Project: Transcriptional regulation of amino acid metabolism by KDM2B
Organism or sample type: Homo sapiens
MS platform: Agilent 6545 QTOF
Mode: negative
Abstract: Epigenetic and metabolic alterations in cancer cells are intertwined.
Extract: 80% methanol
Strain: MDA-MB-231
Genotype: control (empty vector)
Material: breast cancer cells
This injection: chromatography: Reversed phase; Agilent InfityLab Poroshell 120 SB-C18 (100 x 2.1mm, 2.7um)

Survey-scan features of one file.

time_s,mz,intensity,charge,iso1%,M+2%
71,457.686,3.3e5,-,-,-
71,553.610,3.2e5,1,55,-
71,808.401,3.2e5,-,-,-
71,290.855,3.2e5,-,-,-
71,686.540,3.1e5,-,-,-
71,662.544,3.1e5,-,-,-
71,524.662,3.0e5,-,-,-
71,718.506,3.0e5,-,-,-
71,611.568,3.0e5,-,-,-
71,720.500,2.9e5,-,-,-
71,166.859,2.9e5,-,-,-
71,426.715,2.9e5,-,-,-
71,494.652,2.8e5,-,-,-
71,492.655,2.7e5,-,-,-
71,700.536,2.7e5,-,-,-
71,600.593,2.6e5,-,-,-
71,804.455,2.6e5,-,-,-
71,379.742,2.6e5,-,-,-
71,684.544,2.5e5,-,-,-
71,806.445,2.3e5,-,-,-
71,802.455,2.3e5,-,-,-
71,692.482,2.2e5,-,-,-
71,612.568,2.2e5,-,-,-
71,627.535,1.9e5,-,-,-
71,378.744,1.9e5,-,-,-
71,356.777,1.9e5,-,-,-
71,482.679,1.8e5,-,-,-
71,495.650,1.8e5,-,-,-
71,483.669,1.8e5,-,-,-
71,838.418,1.7e5,-,-,-
71,719.497,1.7e5,-,-,-
71,366.760,1.7e5,-,-,-
71,609.570,1.7e5,-,-,-
71,118.929,1.7e5,-,-,-
71,762.487,1.7e5,-,-,-
71,351.761,1.6e5,-,-,-
71,649.529,1.6e5,-,-,-
71,776.463,1.5e5,-,-,-
71,424.718,1.5e5,-,-,-
71,537.642,1.4e5,-,-,-
71,407.714,1.4e5,-,-,-
71,669.527,1.4e5,-,-,-
71,540.639,1.3e5,-,-,-
71,673.551,1.3e5,-,-,-
71,779.451,1.0e5,-,-,-
71,349.764,1.0e5,-,-,-
71,358.707,9.9e4,-,-,-
71,707.487,9.2e4,-,-,-
72,557.636,3.7e5,-,-,-
72,551.612,3.5e5,-,-,-
72,414.736,3.4e5,-,-,-
72,680.501,3.4e5,-,-,-
72,702.534,3.3e5,-,-,-
72,455.689,3.3e5,-,-,-
72,790.432,3.2e5,-,-,-
72,581.591,3.1e5,-,-,-
72,493.654,3.0e5,-,-,-
72,633.559,2.9e5,-,-,-
72,694.481,2.8e5,-,-,-
72,601.585,2.7e5,-,-,-
72,634.525,2.7e5,-,-,-
72,814.391,2.5e5,-,-,-
72,583.588,2.5e5,-,-,-
72,632.560,2.4e5,-,-,-
72,614.596,2.4e5,-,-,-
72,488.664,2.4e5,-,-,-
72,631.564,2.3e5,-,-,-
72,639.547,2.2e5,-,-,-
72,555.637,2.2e5,-,-,-
72,517.642,2.2e5,-,-,-
72,820.450,2.1e5,-,-,-
72,727.486,2.1e5,1,66,-
72,736.466,2.0e5,-,-,-
72,674.511,2.0e5,-,-,-
72,716.509,1.9e5,-,-,-
72,593.605,1.7e5,-,-,-
72,547.620,1.7e5,-,-,-
72,661.540,1.7e5,-,-,-
72,757.463,1.6e5,-,-,-
72,647.532,1.5e5,-,-,-
72,856.425,1.5e5,-,-,-
72,641.546,1.5e5,-,-,-
72,836.422,1.5e5,-,-,-
72,119.945,1.5e5,-,-,-
72,525.634,1.4e5,-,-,-
72,777.457,1.3e5,-,-,-
72,788.434,1.0e5,-,-,-
72,791.465,8.5e4,-,-,-
73,391.912,3.3e5,-,-,-
73,457.822,3.2e5,-,-,-
73,369.749,3.1e5,-,-,-
73,436.852,3.0e5,-,-,-
73,451.867,2.7e5,-,-,-
73,579.776,2.5e5,-,-,-
73,367.752,2.1e5,-,-,-
73,297.883,2.0e5,-,-,-
73,434.855,1.9e5,-,-,-
73,357.839,1.9e5,-,-,-
73,509.826,1.8e5,-,-,-
73,430.727,1.7e5,-,-,-
73,368.750,1.5e5,-,-,-
73,415.797,1.4e5,-,-,-
73,650.611,1.3e5,-,-,-
73,319.922,3.7e5,-,-,-
73,521.818,3.7e5,-,-,-
73,321.918,3.5e5,-,-,-
73,333.953,3.4e5,-,-,-
73,183.962,3.2e5,-,-,-
73,513.867,3.0e5,-,-,-
73,335.950,2.8e5,-,-,-
73,239.924,2.7e5,-,-,-
73,455.909,2.7e5,-,-,-
73,189.988,2.4e5,-,-,-
73,382.935,2.3e5,-,-,-
73,176.008,2.2e5,-,-,-
73,277.991,1.8e5,-,-,-
73,499.837,1.5e5,-,-,-
73,177.040,1.2e5,-,-,-
73,104.034,1.0e5,-,-,-
74,523.864,3.7e5,-,-,-
74,337.995,3.5e5,-,-,-
74,275.994,3.1e5,-,-,-
74,570.720,2.7e5,-,-,-
74,230.858,2.7e5,-,-,-
74,380.938,2.5e5,-,-,-
74,183.035,2.5e5,-,-,-
74,242.080,2.4e5,-,-,-
74,441.878,2.3e5,-,-,-
74,342.874,2.2e5,-,-,-
74,397.950,2.2e5,-,-,-
74,439.881,1.9e5,-,-,-
74,534.743,1.6e5,-,-,-
74,350.031,1.6e5,-,-,-
74,575.867,1.2e5,-,-,-
74,352.028,1.2e5,-,-,-
74,469.990,1.1e5,-,-,-
74,703.778,9.2e4,-,-,-
75,445.919,3.7e5,-,-,-
75,243.038,3.5e5,-,-,-
75,256.876,3.3e5,-,-,-
75,294.069,3.3e5,-,-,-
75,585.863,3.1e5,-,-,-
75,563.880,3.1e5,-,-,-
75,378.013,3.0e5,-,-,-
75,281.978,2.9e5,-,-,-
75,525.860,2.9e5,-,-,-
75,435.972,2.8e5,-,-,-
75,583.819,2.5e5,-,-,-
75,416.828,2.4e5,-,-,-
75,172.898,2.3e5,-,-,-
75,457.954,2.3e5,-,-,-
75,503.878,2.2e5,-,-,-
75,214.048,2.2e5,-,-,-
75,286.060,2.0e5,-,-,-
75,373.971,2.0e5,-,-,-
75,316.012,2.0e5,-,-,-
75,541.899,1.9e5,-,-,-
75,221.983,1.9e5,-,-,-
75,339.991,1.8e5,-,-,-
75,643.821,1.7e5,-,-,-
75,399.995,1.7e5,-,-,-
75,412.031,1.7e5,-,-,-
75,251.989,1.7e5,-,-,-
75,630.723,1.6e5,-,-,-
75,126.002,1.5e5,-,-,-
75,497.972,1.5e5,-,-,-
75,705.822,1.4e5,-,-,-
75,596.744,1.4e5,-,-,-
75,617.931,1.2e5,-,-,-
75,362.998,1.1e5,-,-,-
75,428.777,1.1e5,-,-,-
75,322.083,1.0e5,-,-,-
75,193.998,9.8e4,-,-,-
75,559.839,8.5e4,-,-,-
75,178.939,7.6e4,-,-,-
75,586.693,6.7e4,-,-,-
75,625.883,3.7e5,-,-,-
75,372.864,3.0e5,-,-,-
75,634.764,2.9e5,-,-,-
75,574.760,2.9e5,-,-,-
75,696.764,2.8e5,-,-,-
75,501.881,2.7e5,-,-,-
75,652.801,2.6e5,-,-,-
75,674.780,2.5e5,-,-,-
75,516.803,2.5e5,-,-,-
75,343.091,2.4e5,-,-,-
75,247.057,2.3e5,-,-,-
75,454.950,2.1e5,-,-,-
75,603.900,2.1e5,-,-,-
75,196.950,1.9e5,-,-,-
75,647.863,1.9e5,-,-,-
75,300.049,1.8e5,-,-,-
75,476.784,1.6e5,-,-,-
75,536.787,1.6e5,-,-,-
75,430.823,1.6e5,-,-,-
75,478.828,1.5e5,-,-,-
75,316.910,1.5e5,-,-,-
75,492.823,1.5e5,-,-,-
75,645.819,1.4e5,-,-,-
75,117.018,1.4e5,-,-,-
